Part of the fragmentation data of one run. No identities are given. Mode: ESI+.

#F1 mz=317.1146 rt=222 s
{"peaks": [[99.0464,522],[107.0504,1000],[149.0499,552],[149.0558,425],[158.9942,500],[161.8824,507],[189.8143,440],[219.0211,522],[249.0263,492],[265.1335,485],[267.0416,560],[283.1712,679],[309.0515,440],[317.1179,933]]}

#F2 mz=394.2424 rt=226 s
{"peaks": [[85.0662,500],[123.0786,354],[127.0737,340],[164.9931,361],[204.0991,361],[209.1138,340],[210.0866,465],[217.1057,396],[237.0551,375],[257.1380,424],[308.2657,465],[333.1931,333],[359.2175,1000],[377.2410,389]]}

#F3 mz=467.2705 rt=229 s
{"peaks": [[139.0523,261],[140.0716,261],[177.1175,265],[178.9796,355],[205.1144,265],[237.0489,228],[245.1358,228],[335.1845,246],[432.3565,303],[447.2982,232],[465.1931,256],[465.2303,251],[465.2618,246],[467.2665,1000]]}

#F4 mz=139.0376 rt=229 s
{"peaks": [[84.9590,404],[102.9710,1000],[121.0229,172],[139.0390,391]]}

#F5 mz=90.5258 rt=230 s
{"peaks": [[88.0269,1000]]}

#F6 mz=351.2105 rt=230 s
{"peaks": [[131.0643,196],[163.1088,212],[184.1062,127],[189.1247,245],[191.1092,245],[195.1009,233],[230.9640,192],[236.0003,216],[252.0059,114],[292.1064,224],[319.1558,127],[327.9522,184],[349.2037,261],[351.2130,1000]]}

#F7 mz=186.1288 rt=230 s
{"peaks": [[125.9857,500],[139.1194,546],[141.0709,194],[141.1229,1000],[143.9959,491],[145.0009,315],[149.0965,537],[151.1083,454],[163.1114,407],[180.0157,481],[181.1163,435],[181.9734,370],[186.1293,500]]}

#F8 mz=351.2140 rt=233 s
{"peaks": [[105.0726,362],[125.1026,504],[145.0535,394],[153.0966,480],[197.9406,346],[211.1366,354],[226.0238,362],[279.1520,567],[291.1626,370],[295.1859,433],[308.2551,339],[349.1598,409],[349.2027,394],[351.2116,1000]]}

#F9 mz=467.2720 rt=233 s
{"peaks": [[93.0704,214],[95.0883,220],[109.1046,193],[139.0519,347],[175.0756,187],[241.1155,199],[245.1438,249],[305.7715,214],[415.2375,193],[429.1671,214],[449.2570,190],[451.3252,300],[465.2505,356],[467.2747,1000]]}

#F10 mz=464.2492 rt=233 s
{"peaks": [[127.0736,402],[133.1022,653],[134.0695,496],[139.0500,1000],[189.1094,536],[193.1150,425],[260.1238,402],[300.1660,551],[308.1853,394],[408.2078,409],[411.2297,409],[426.1824,433],[431.2246,488],[447.2561,402]]}

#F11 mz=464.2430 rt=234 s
{"peaks": [[93.0695,770],[101.0587,676],[140.0598,730],[169.1272,946],[203.1033,743],[277.1528,703],[291.1931,716],[313.2066,797],[395.0649,770],[401.0420,865],[429.2124,743],[445.2046,1000],[446.2225,757],[447.2687,757]]}

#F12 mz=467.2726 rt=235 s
{"peaks": [[107.0874,130],[139.0503,229],[177.0673,124],[195.0983,128],[208.1089,150],[268.1493,134],[309.1670,138],[332.8377,134],[349.1614,134],[362.6736,138],[429.6865,118],[431.2456,150],[451.1581,124],[467.2731,1000]]}

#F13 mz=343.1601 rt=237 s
{"peaks": [[138.0625,500],[141.1253,539],[151.1132,500],[163.0733,1000],[171.1290,346],[173.1163,523],[235.0881,385],[236.8073,369],[251.1105,492],[264.2409,500],[265.0494,646],[302.9451,400],[306.1611,346],[311.2116,354]]}

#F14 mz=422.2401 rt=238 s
{"peaks": [[95.0844,674],[157.0824,663],[183.1203,872],[203.1402,663],[207.0633,674],[213.1127,1000],[217.1420,791],[220.9420,779],[231.1266,640],[246.1463,768],[385.2260,802],[387.2090,907],[387.2246,721],[387.2376,651]]}

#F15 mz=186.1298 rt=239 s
{"peaks": [[107.0503,731],[141.0686,426],[147.1030,120],[153.8551,148],[154.0080,241],[162.0139,296],[163.1119,1000],[164.1183,361],[167.9632,352],[169.1582,380],[173.9989,213],[181.1484,528],[182.9992,750],[186.1320,389]]}

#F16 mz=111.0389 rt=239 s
{"peaks": [[87.0072,1000],[88.0250,376],[88.1146,115],[91.0440,91],[97.0269,418],[98.9080,115],[106.0121,321],[107.8705,121],[108.0234,406],[109.0361,297]]}

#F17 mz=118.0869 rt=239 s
{"peaks": [[118.0324,125],[118.0862,1000]]}

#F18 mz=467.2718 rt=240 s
{"peaks": [[93.0717,175],[115.1305,164],[139.0508,363],[140.0725,151],[157.1198,170],[213.1084,138],[230.7496,175],[253.1686,154],[268.1232,149],[347.1842,191],[414.2307,276],[450.2716,143],[465.2589,175],[467.2747,1000]]}

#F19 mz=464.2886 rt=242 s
{"peaks": [[128.1066,824],[162.0696,757],[171.0536,1000],[181.0842,1000],[191.0982,703],[301.0485,757],[351.0025,824],[373.1708,729],[401.2293,757],[411.2501,716],[430.2593,771],[431.2524,797],[438.1922,743],[447.2395,703]]}

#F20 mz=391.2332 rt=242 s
{"peaks": [[85.0368,389],[171.1037,309],[175.0968,420],[199.1312,364],[227.1287,370],[250.9342,333],[257.0742,395],[321.1300,401],[347.9811,358],[356.2098,611],[357.2161,352],[359.2422,852],[373.2225,1000],[374.2247,537]]}

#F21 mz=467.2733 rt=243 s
{"peaks": [[121.0405,315],[122.0443,321],[123.0808,326],[138.0649,413],[181.1110,299],[188.0982,375],[189.1095,283],[267.1508,321],[295.1724,353],[337.1894,293],[372.0810,288],[448.2449,310],[459.2718,321],[467.2715,1000]]}

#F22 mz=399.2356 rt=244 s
{"peaks": [[99.0504,189],[147.1127,201],[179.0754,201],[183.1015,178],[189.0891,197],[205.1256,227],[207.0719,261],[207.1377,182],[209.1109,212],[243.1448,193],[333.1677,201],[359.2440,197],[383.2147,205],[399.2372,1000]]}

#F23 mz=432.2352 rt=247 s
{"peaks": [[139.0476,658],[153.0867,816],[167.0729,829],[173.1110,803],[215.1504,816],[217.0119,724],[219.0961,895],[236.0857,684],[267.1474,869],[293.2168,1000],[296.9920,619],[311.2079,737],[396.2908,960],[413.2236,803]]}

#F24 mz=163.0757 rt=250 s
{"peaks": [[84.9613,490],[105.0366,387],[107.0545,316],[125.9825,264],[163.0770,1000]]}

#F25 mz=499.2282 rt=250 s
{"peaks": [[123.0412,563],[173.0929,526],[207.0492,459],[207.0721,393],[207.1150,430],[207.1407,407],[227.0533,467],[233.0686,407],[250.1822,467],[261.1098,1000],[267.1541,467],[272.0994,563],[463.1860,407],[497.2517,489]]}

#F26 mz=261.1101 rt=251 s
{"peaks": [[105.0951,383],[120.0823,361],[131.0848,295],[147.1152,301],[151.0839,306],[153.1926,306],[197.1138,257],[202.8146,33],[203.0638,355],[220.0949,191],[235.2101,295],[261.1076,1000]]}

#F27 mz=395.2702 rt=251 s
{"peaks": [[109.0652,342],[118.0861,1000],[119.0671,323],[133.1137,472],[137.0763,460],[137.0996,422],[176.9854,348],[189.1302,348],[195.1205,304],[213.0882,286],[236.0737,292],[278.1853,596],[381.2868,329],[393.2199,379]]}

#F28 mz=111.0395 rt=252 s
{"peaks": [[87.0059,954],[87.0467,185],[96.0075,692],[97.0282,1000],[98.0223,1000],[100.0282,277]]}

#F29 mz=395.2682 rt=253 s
{"peaks": [[93.0696,658],[118.0889,1000],[132.1064,671],[141.0544,724],[165.1284,763],[185.1299,619],[193.1621,698],[209.0246,606],[223.1401,658],[242.1985,777],[257.1921,750],[341.0479,619],[359.1574,645],[376.2570,737]]}

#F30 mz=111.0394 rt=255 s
{"peaks": [[79.0154,812],[91.0269,1000],[92.9890,826],[93.0465,841],[97.0269,928],[99.0088,797],[109.0215,783]]}

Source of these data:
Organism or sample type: Homo sapiens
Mass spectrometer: maXis
Sample: clinical group: healthy; treatment: common beauty products applied; time: week 5.5; material: skin swab, Foot; method: C18 positive ESI, maXis Q-TOF
Study: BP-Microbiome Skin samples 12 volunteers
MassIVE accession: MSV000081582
